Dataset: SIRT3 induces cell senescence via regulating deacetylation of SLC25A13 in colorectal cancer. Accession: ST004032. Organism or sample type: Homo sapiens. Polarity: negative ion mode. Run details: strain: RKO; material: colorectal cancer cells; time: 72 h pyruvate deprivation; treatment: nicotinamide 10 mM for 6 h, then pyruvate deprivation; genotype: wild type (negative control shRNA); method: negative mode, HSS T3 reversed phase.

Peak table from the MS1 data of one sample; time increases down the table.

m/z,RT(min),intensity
298.0685,8.06,1.8e6
376.0648,8.06,1.7e6
630.1269,8.06,1.7e6
467.0894,8.06,1.6e6
645.1400,8.06,1.5e6
283.0800,8.06,1.5e6
611.1410,8.06,1.4e6
439.0229,8.06,1.3e6
571.1287,8.06,1.3e6
462.0653,8.06,1.3e6
365.0486,8.06,1.2e6
683.1627,8.06,1.2e6
464.0959,8.06,1.2e6
664.1154,8.06,1.1e6
387.1505,8.06,1.0e6
133.0122,8.06,9.6e5
96.8358,8.06,9.3e5
653.1529,8.06,9.0e5
210.9997,8.06,8.7e5
628.1702,8.06,8.4e5
740.1843,8.06,8.4e5
137.0338,8.06,8.4e5
433.1382,8.06,8.3e5
337.0430,8.06,8.1e5
625.1547,8.06,7.8e5
418.0913,8.06,6.9e5
265.0565,8.06,6.5e5
424.1347,8.06,6.5e5
357.1402,8.06,6.4e5
298.0779,8.06,6.4e5
323.0269,8.06,5.3e5
243.0610,8.06,4.5e5
304.0596,8.06,4.4e5
302.0649,8.06,4.3e5
329.0839,8.06,4.1e5
357.1037,8.06,3.9e5
153.0539,8.06,3.8e5
707.1633,8.06,3.5e5
406.1270,8.06,3.0e5
313.0777,8.07,2.0e6
743.1844,8.07,1.7e6
352.0883,8.07,1.7e6
459.1173,8.07,1.4e6
332.1451,8.07,1.4e6
613.1575,8.07,1.3e6
497.0999,8.07,1.2e6
396.0523,8.07,1.1e6
315.0820,8.07,1.0e6
773.1942,8.07,1.0e6
411.9938,8.07,9.7e5
859.3286,8.07,9.5e5
367.0990,8.07,9.2e5
579.1441,8.07,8.5e5
598.1476,8.07,7.9e5
775.1474,8.07,7.3e5
252.0743,8.07,5.7e5
358.0900,8.07,5.4e5
572.1461,8.07,4.9e5
417.1612,8.07,4.7e5
350.1080,8.07,3.9e5
470.2238,8.07,3.6e5
340.1497,8.07,3.0e5
354.1046,8.07,2.9e5
295.0923,8.08,1.9e6
612.2610,8.08,1.9e6
495.0997,8.08,1.5e6
335.0595,8.08,1.3e6
330.1292,8.08,1.2e6
554.1384,8.08,1.1e6
564.1785,8.08,9.5e5
292.1291,8.08,9.3e5
456.1616,8.08,8.8e5
530.1270,8.08,7.6e5
374.0852,8.08,7.2e5
191.0810,8.08,6.4e5
525.1567,8.08,5.9e5
380.0597,8.08,5.1e5
479.1253,8.08,4.9e5
420.1065,8.08,4.4e5
149.0226,8.08,3.0e5
215.1387,8.08,2.6e5
182.0441,8.08,2.6e5
235.0446,8.10,2.0e6
117.0538,8.10,1.9e6
309.1105,8.10,1.8e6
392.1109,8.10,1.7e6
232.0813,8.10,1.7e6
217.0339,8.10,1.5e6
358.1242,8.10,1.3e6
504.1008,8.10,1.2e6
388.1712,8.10,1.1e6
351.0585,8.10,1.1e6
270.1449,8.10,1.0e6
308.1604,8.10,8.9e5
184.0599,8.10,8.5e5
352.1136,8.10,7.8e5
265.1181,8.10,7.3e5
413.1373,8.10,6.1e5
350.0705,8.10,6.0e5
189.0388,8.10,5.6e5
